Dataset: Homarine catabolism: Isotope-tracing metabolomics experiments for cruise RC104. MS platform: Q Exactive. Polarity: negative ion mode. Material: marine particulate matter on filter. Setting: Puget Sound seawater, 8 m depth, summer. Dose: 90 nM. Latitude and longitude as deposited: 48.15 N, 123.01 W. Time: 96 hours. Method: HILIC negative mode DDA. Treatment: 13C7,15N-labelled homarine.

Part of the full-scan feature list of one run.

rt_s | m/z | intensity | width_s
322 | 207.0657 | 5.3e4 | 61
322 | 121.0506 | 5.1e4 | 8
322 | 147.0659 | 3.6e4 | 13
322 | 212.0186 | 2.9e4 | 17
322 | 77.9682 | 1.4e4 | 33
323 | 281.2482 | 1.9e4 | 159
323 | 212.0252 | 1.8e4 | 85
323 | 236.1242 | 1.4e4 | 23
324 | 163.0753 | 1.7e4 | 16
324 | 274.1406 | 1.6e4 | 59
324 | 124.9827 | 1.5e4 | 23
326 | 217.8350 | 2.2e4 | 63
326 | 187.0604 | 1.3e4 | 14
327 | 215.8368 | 4.0e4 | 54
327 | 61.8611 | 1.4e4 | 15
328 | 252.9298 | 2.3e4 | 56
329 | 121.0282 | 3.5e4 | 20
329 | 212.2363 | 3.2e4 | 41
329 | 61.0016 | 2.2e4 | 63
329 | 318.7368 | 1.9e4 | 45
331 | 61.1149 | 9.3e4 | 8
331 | 136.0391 | 3.0e4 | 5
331 | 149.0597 | 1.5e4 | 64
331 | 206.8366 | 1.5e4 | 15
332 | 93.0163 | 1.9e4 | 88
333 | 61.1151 | 9.9e4 | 6
333 | 117.0544 | 1.6e4 | 35
335 | 92.0241 | 1.0e5 | 5
335 | 120.0554 | 8.2e4 | 10
335 | 145.0508 | 7.8e4 | 10
335 | 105.0445 | 7.1e4 | 10
335 | 133.0508 | 5.9e4 | 9
335 | 107.0238 | 5.4e4 | 11
335 | 68.0128 | 5.0e4 | 14
335 | 124.0503 | 4.8e4 | 12
335 | 150.0662 | 4.7e4 | 13
335 | 171.0665 | 4.6e4 | 12
335 | 148.0505 | 4.5e4 | 18
335 | 121.0507 | 4.4e4 | 17
335 | 147.0664 | 4.2e4 | 18
335 | 122.0347 | 4.1e4 | 9
335 | 131.0350 | 4.0e4 | 19
335 | 138.0661 | 4.0e4 | 19
335 | 110.0347 | 3.9e4 | 10
335 | 65.9972 | 3.3e4 | 19
335 | 108.0554 | 2.9e4 | 13
335 | 162.0662 | 2.6e4 | 14
335 | 137.0344 | 2.6e4 | 10
335 | 135.0551 | 1.7e4 | 8
335 | 165.0771 | 1.6e4 | 13
335 | 273.9167 | 1.6e4 | 26
335 | 96.9104 | 1.5e4 | 19
336 | 61.0364 | 2.8e4 | 42
336 | 96.9342 | 1.6e4 | 45
336 | 107.9331 | 1.3e4 | 9
337 | 212.0940 | 9.9e4 | 38
337 | 224.8025 | 1.4e4 | 24
339 | 136.0504 | 5.1e4 | 10
339 | 118.0397 | 4.2e4 | 10
339 | 163.0754 | 1.7e4 | 21
339 | 171.1017 | 1.4e4 | 24
340 | 355.1871 | 1.9e4 | 27
341 | 61.0168 | 9.3e4 | 6
341 | 212.8742 | 6.1e4 | 10
341 | 211.2788 | 6.1e4 | 10
341 | 212.1242 | 1.6e4 | 24
341 | 103.9976 | 1.3e4 | 9
342 | 212.1310 | 3.5e4 | 51
342 | 61.8612 | 1.4e4 | 12
343 | 210.9493 | 4.2e4 | 10
343 | 235.9531 | 1.6e4 | 17
343 | 211.7862 | 1.5e4 | 17
345 | 61.0360 | 3.8e4 | 21
345 | 228.9313 | 1.6e4 | 18
345 | 94.9851 | 1.5e4 | 39
346 | 92.0240 | 9.2e4 | 6
346 | 82.0285 | 7.7e4 | 6
346 | 65.0132 | 7.0e4 | 9
346 | 134.0347 | 6.0e4 | 12
346 | 99.0186 | 5.5e4 | 7
346 | 111.0550 | 5.1e4 | 6
346 | 133.0507 | 4.4e4 | 7
346 | 68.0128 | 4.3e4 | 8
346 | 150.0662 | 3.9e4 | 6
346 | 110.0346 | 3.6e4 | 6
346 | 95.0237 | 3.3e4 | 9
346 | 96.0077 | 2.6e4 | 8
346 | 146.0712 | 1.7e4 | 13
346 | 141.0293 | 1.6e4 | 21
346 | 112.0503 | 1.4e4 | 13
349 | 212.1324 | 3.0e4 | 7
349 | 135.0345 | 1.3e4 | 17
350 | 144.0597 | 4.8e4 | 13
351 | 140.9644 | 1.4e4 | 31
353 | 188.0593 | 6.2e4 | 56
353 | 114.9348 | 1.6e4 | 14
353 | 294.1789 | 1.5e4 | 63
353 | 94.9734 | 1.4e4 | 9
354 | 141.0002 | 7.2e4 | 88
354 | 61.9920 | 1.7e4 | 8
